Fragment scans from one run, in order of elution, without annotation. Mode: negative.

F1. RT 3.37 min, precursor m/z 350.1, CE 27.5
(211.2, 12.4)
(245.1, 22.3)
(263.1, 100.0)
(332.1, 2.3)

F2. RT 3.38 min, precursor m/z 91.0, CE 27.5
(59.0, 4.6)
(70.9, 9.9)
(88.9, 3.0)
(90.9, 100.0)

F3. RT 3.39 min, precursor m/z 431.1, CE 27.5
(241.1, 10.5)
(242.2, 2.6)
(243.2, 4.3)
(258.1, 4.1)
(273.3, 20.9)
(274.3, 4.5)
(275.1, 21.3)
(276.2, 4.7)
(287.2, 3.5)
(290.1, 6.8)
(305.2, 30.2)
(306.3, 9.0)
(317.1, 8.4)
(319.1, 62.4)
(320.2, 13.2)
(334.2, 4.1)
(349.2, 100.0)
(350.4, 21.1)
(351.2, 58.3)
(352.2, 12.4)
(355.2, 6.7)
(356.2, 2.9)
(368.2, 2.5)
(386.1, 3.0)
(388.3, 3.0)
(412.4, 8.6)
(413.2, 6.4)
(414.3, 3.6)

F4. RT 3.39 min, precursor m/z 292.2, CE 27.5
(91.0, 6.3)
(143.1, 1.0)
(161.2, 3.5)
(178.0, 26.2)
(179.1, 2.0)
(187.1, 7.1)
(205.0, 100.0)
(206.1, 4.3)
(230.1, 15.2)
(247.1, 2.3)
(248.1, 5.8)
(249.2, 1.6)
(265.1, 1.1)
(274.1, 53.9)
(275.1, 5.5)

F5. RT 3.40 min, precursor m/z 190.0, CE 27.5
(144.9, 1.4)
(147.0, 100.0)
(148.1, 9.7)
(162.1, 1.4)
(163.1, 2.3)
(171.1, 2.0)
(175.0, 11.6)
(176.1, 1.6)
(190.0, 33.0)

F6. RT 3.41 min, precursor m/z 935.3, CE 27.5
(539.2, 84.1)
(540.2, 22.2)
(541.4, 4.0)
(557.4, 5.9)
(619.3, 41.5)
(620.2, 7.0)
(621.1, 2.5)
(637.3, 100.0)
(638.4, 32.1)
(639.2, 8.3)
(655.4, 2.2)
(798.9, 2.2)
(821.8, 4.2)
(824.5, 2.3)
(857.7, 10.2)
(887.0, 3.6)
(890.6, 3.9)
(896.0, 2.9)
(903.0, 2.7)
(903.9, 8.4)
(904.8, 2.8)
(911.5, 2.9)
(915.6, 4.6)
(917.1, 48.3)
(918.1, 11.6)
(920.7, 2.4)
(924.6, 8.1)
(926.0, 38.1)

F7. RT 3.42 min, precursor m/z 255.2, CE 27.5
(73.9, 2.1)
(85.2, 1.6)
(108.9, 3.5)
(124.2, 3.7)
(152.0, 2.2)
(153.3, 1.6)
(154.0, 13.4)
(154.7, 2.3)
(168.0, 2.7)
(193.1, 87.8)
(194.1, 14.8)
(197.2, 1.4)
(210.0, 1.3)
(211.2, 4.4)
(212.0, 2.8)
(224.8, 1.2)
(227.3, 2.0)
(234.8, 2.0)
(237.1, 100.0)
(238.1, 14.9)
(240.1, 3.7)
(245.7, 1.9)
(255.0, 10.9)

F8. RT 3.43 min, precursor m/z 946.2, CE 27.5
(539.3, 11.5)
(561.3, 28.8)
(562.3, 9.1)
(597.5, 4.8)
(641.3, 6.9)
(659.2, 100.0)
(660.2, 23.2)
(661.3, 10.0)
(672.4, 6.8)
(677.1, 7.4)
(818.5, 7.6)
(824.5, 4.6)
(833.8, 11.7)
(834.5, 11.0)
(854.8, 7.1)
(901.7, 10.7)
(902.7, 9.1)
(914.1, 9.9)
(915.0, 6.3)
(916.2, 5.4)
(924.4, 11.2)
(926.9, 18.7)
(928.3, 13.7)
(929.6, 8.1)
(933.6, 17.7)
(935.4, 10.4)
(937.0, 4.6)
(937.8, 9.0)

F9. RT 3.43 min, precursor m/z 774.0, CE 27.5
(648.7, 5.0)
(661.3, 4.7)
(662.6, 5.1)
(663.4, 21.0)
(680.9, 5.8)
(695.1, 3.9)
(708.5, 4.5)
(709.7, 13.8)
(710.4, 11.2)
(714.2, 100.0)
(715.0, 4.6)
(717.1, 28.6)
(718.0, 7.6)
(718.9, 18.9)
(726.3, 8.3)
(734.4, 8.6)
(744.4, 4.1)
(750.3, 6.0)
(751.0, 5.7)
(752.5, 5.1)
(754.0, 12.7)
(755.1, 11.3)
(757.4, 4.6)
(758.1, 9.0)
(758.7, 28.7)
(759.4, 6.8)
(760.6, 8.2)
(762.8, 14.0)

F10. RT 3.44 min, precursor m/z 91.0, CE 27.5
(58.9, 6.7)
(70.9, 8.3)
(88.9, 3.7)
(91.0, 100.0)

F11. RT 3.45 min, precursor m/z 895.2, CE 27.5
(782.9, 1.2)
(787.2, 2.3)
(788.1, 1.1)
(795.9, 1.8)
(796.6, 1.5)
(815.5, 1.2)
(834.8, 1.9)
(835.5, 1.4)
(841.3, 4.5)
(842.2, 1.1)
(847.2, 1.1)
(850.3, 27.1)
(856.2, 27.5)
(857.1, 2.8)
(862.2, 6.0)
(865.1, 84.0)
(866.1, 4.8)
(871.0, 44.7)
(871.6, 39.9)
(872.4, 1.1)
(877.2, 10.5)
(878.0, 2.6)
(880.1, 100.0)
(881.0, 4.0)

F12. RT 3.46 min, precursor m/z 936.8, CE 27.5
(539.3, 1.6)
(540.4, 1.0)
(619.3, 2.0)
(620.3, 1.5)
(637.3, 2.9)
(874.5, 1.2)
(905.8, 100.0)
(913.0, 2.3)
(913.8, 2.3)
(916.9, 1.3)
(918.6, 2.4)
(922.6, 1.1)
(926.2, 17.3)
(927.0, 4.2)

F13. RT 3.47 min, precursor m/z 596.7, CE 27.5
(556.4, 1.6)
(560.4, 1.6)
(566.8, 16.3)
(570.6, 8.9)
(574.6, 1.9)
(576.6, 100.0)
(580.0, 1.3)
(580.7, 32.7)
(584.4, 1.1)
(586.3, 49.6)
(587.1, 1.6)

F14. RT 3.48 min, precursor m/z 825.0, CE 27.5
(467.7, 1.2)
(561.2, 1.9)
(609.0, 2.5)
(699.2, 1.3)
(702.1, 2.5)
(708.6, 8.0)
(713.3, 4.4)
(716.5, 2.5)
(717.1, 25.0)
(718.0, 5.2)
(726.0, 9.5)
(727.0, 4.4)
(756.4, 1.3)
(757.3, 1.8)
(760.3, 5.8)
(761.0, 16.1)
(765.0, 100.0)
(766.0, 4.8)
(769.3, 27.2)
(770.1, 17.8)
(794.3, 2.3)
(799.9, 3.1)
(803.3, 3.6)
(804.4, 2.8)
(808.5, 3.7)
(811.6, 25.7)
(812.9, 4.6)
(815.9, 1.3)

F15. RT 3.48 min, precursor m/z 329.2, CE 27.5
(137.0, 1.2)
(253.2, 5.9)
(254.2, 1.5)
(267.2, 2.1)
(271.1, 100.0)
(272.2, 14.7)
(285.3, 3.1)
(293.3, 1.5)
(311.2, 32.4)
(312.3, 5.1)

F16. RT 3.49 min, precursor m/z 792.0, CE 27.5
(447.2, 1.2)
(672.9, 1.7)
(690.4, 1.8)
(699.1, 15.3)
(725.8, 1.1)
(741.9, 5.7)
(747.7, 62.6)
(748.5, 9.1)
(757.0, 1.8)
(767.8, 1.2)
(770.1, 2.3)
(771.2, 2.9)
(774.0, 15.1)
(775.0, 12.0)
(775.8, 1.5)
(777.0, 1.6)
(780.0, 100.0)
(781.2, 2.2)

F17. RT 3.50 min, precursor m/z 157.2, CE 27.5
(71.1, 0.9)
(94.9, 0.9)
(99.0, 0.6)
(101.0, 1.4)
(103.1, 0.5)
(110.9, 0.6)
(113.0, 6.5)
(128.9, 1.2)
(139.1, 7.1)
(157.1, 100.0)

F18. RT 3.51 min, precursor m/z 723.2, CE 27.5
(417.2, 1.1)
(484.0, 1.2)
(667.0, 1.7)
(688.8, 1.9)
(689.6, 2.1)
(696.3, 1.5)
(697.0, 4.4)
(702.0, 1.3)
(703.3, 12.4)
(704.0, 5.2)
(706.6, 1.4)
(707.8, 100.0)
(709.9, 3.8)
(710.8, 1.0)
(711.4, 2.3)
(712.1, 6.5)

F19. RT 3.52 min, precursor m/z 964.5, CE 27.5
(425.2, 1.0)
(667.0, 2.8)
(688.9, 1.3)
(698.3, 1.0)
(702.2, 2.2)
(708.1, 3.3)
(711.2, 1.3)
(716.9, 8.1)
(717.6, 5.5)
(726.0, 1.3)
(912.0, 2.5)
(926.0, 2.7)
(937.7, 4.6)
(938.3, 28.8)
(941.2, 1.0)
(942.4, 1.5)
(943.7, 100.0)
(944.4, 92.2)
(945.7, 1.5)
(946.8, 9.9)
(947.7, 2.4)
(948.6, 1.7)
(949.8, 76.3)
(950.6, 12.7)
(952.6, 17.2)
(953.3, 6.6)

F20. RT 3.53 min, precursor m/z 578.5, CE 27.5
(459.2, 1.4)
(473.7, 2.4)
(477.8, 6.2)
(483.8, 16.3)
(484.5, 4.0)
(562.6, 15.4)
(566.1, 100.0)
(567.5, 4.6)
(568.7, 1.0)
(569.5, 14.4)

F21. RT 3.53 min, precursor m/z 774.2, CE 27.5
(717.2, 3.8)
(726.1, 3.9)
(754.4, 18.4)
(757.9, 2.5)
(758.6, 100.0)
(760.2, 2.3)
(761.1, 2.7)
(763.0, 7.0)

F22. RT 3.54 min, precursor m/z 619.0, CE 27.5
(467.7, 2.6)
(474.0, 1.2)
(477.7, 5.2)
(478.3, 1.5)
(483.9, 9.3)
(586.1, 1.4)
(597.3, 1.6)
(603.2, 20.2)
(606.1, 2.0)
(606.7, 100.0)
(607.6, 2.6)
(608.5, 1.3)
(610.0, 4.7)

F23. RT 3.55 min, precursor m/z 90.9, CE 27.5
(58.9, 7.2)
(71.0, 5.1)
(89.0, 4.5)
(90.9, 100.0)

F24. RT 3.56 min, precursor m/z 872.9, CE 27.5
(492.3, 2.7)
(752.6, 2.1)
(762.6, 1.1)
(774.5, 1.5)
(780.1, 4.2)
(785.6, 1.1)
(786.4, 2.9)
(820.9, 1.0)
(822.5, 1.5)
(823.2, 1.8)
(827.0, 1.6)
(828.5, 85.3)
(829.7, 4.9)
(841.9, 1.2)
(846.7, 1.5)
(847.9, 2.8)
(849.0, 5.6)
(850.0, 1.9)
(852.3, 1.1)
(854.9, 19.9)
(855.7, 23.2)
(857.7, 1.6)
(860.9, 100.0)
(861.9, 5.0)

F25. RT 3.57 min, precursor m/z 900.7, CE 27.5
(788.2, 5.6)
(789.1, 1.2)
(877.3, 1.2)
(883.1, 1.2)
(885.8, 100.0)
(886.6, 23.6)
(887.2, 3.4)

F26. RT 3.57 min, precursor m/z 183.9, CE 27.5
(57.0, 5.6)
(68.8, 4.1)
(72.9, 5.1)
(85.2, 3.3)
(89.0, 38.2)
(93.0, 5.5)
(97.1, 5.1)
(98.9, 3.9)
(100.9, 24.7)
(109.0, 19.3)
(111.2, 3.3)
(120.8, 8.2)
(124.2, 3.4)
(125.0, 17.8)
(132.8, 3.3)
(136.4, 3.2)
(137.2, 2.9)
(139.0, 100.0)
(140.0, 15.7)
(141.0, 11.9)
(147.1, 3.0)
(153.0, 12.2)
(155.0, 15.1)
(165.0, 84.2)
(166.2, 23.4)
(166.8, 5.8)
(168.1, 9.0)
(184.1, 6.3)

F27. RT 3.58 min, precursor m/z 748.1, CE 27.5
(506.9, 2.6)
(516.8, 8.7)
(517.5, 2.6)
(660.4, 3.9)
(667.1, 6.7)
(668.0, 3.7)
(688.9, 8.3)
(689.7, 8.6)
(692.7, 8.1)
(698.7, 3.6)
(699.9, 3.6)
(703.3, 82.2)
(704.0, 25.6)
(705.3, 1.9)
(707.9, 1.6)
(708.7, 4.4)
(709.8, 11.8)
(710.6, 4.0)
(711.3, 4.4)
(714.5, 100.0)
(715.5, 3.2)
(721.4, 3.3)
(727.7, 3.8)
(728.3, 2.9)
(732.4, 52.4)
(733.3, 5.3)
(735.8, 4.0)
(737.1, 15.0)

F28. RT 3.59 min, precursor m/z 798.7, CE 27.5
(506.8, 1.2)
(660.3, 2.2)
(672.2, 1.0)
(708.3, 2.0)
(709.0, 1.5)
(750.0, 4.5)
(753.8, 13.5)
(754.4, 71.7)
(756.4, 1.1)
(761.0, 11.3)
(765.2, 100.0)
(766.0, 16.6)
(775.7, 10.3)
(776.5, 2.9)
(779.0, 4.3)
(781.3, 3.4)
(783.1, 19.5)
(783.8, 5.5)
(784.9, 3.5)
(785.9, 2.1)
(787.8, 19.9)
(788.5, 6.5)

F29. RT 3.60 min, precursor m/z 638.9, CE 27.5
(329.7, 3.5)
(436.3, 3.1)
(506.9, 5.5)
(517.0, 44.9)
(517.7, 6.4)
(526.7, 3.1)
(541.6, 3.2)
(542.6, 4.1)
(596.7, 7.4)
(599.5, 7.1)
(600.5, 2.7)
(603.2, 100.0)
(604.1, 19.7)
(606.1, 2.6)
(608.5, 6.9)
(612.0, 63.9)
(612.8, 3.8)
(616.2, 2.6)
(617.9, 8.6)
(619.1, 3.9)
(622.4, 8.1)
(623.4, 7.5)
(624.2, 10.0)
(625.3, 2.7)
(626.3, 54.2)
(626.9, 46.9)
(628.4, 7.6)
(630.0, 24.7)

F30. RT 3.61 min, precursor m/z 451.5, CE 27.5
(224.1, 1.6)
(225.1, 100.0)
(226.1, 11.8)
(309.2, 2.1)
(324.3, 1.1)
(333.2, 2.9)
(334.2, 1.3)
(351.2, 3.8)
(367.3, 16.7)
(368.4, 4.5)
(433.4, 60.6)
(434.4, 13.8)

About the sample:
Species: Rattus norvegicus
Acquired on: Thermo Q Exactive Orbitrap
Run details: method: negative mode, reversed phase C18-PFP; material: brain tissue; chromatography: Reversed phase; ACE Excel 2 C18-PFP (100 x 2.1mm, 2um)
Dataset: Cocaine administration and withdrawal
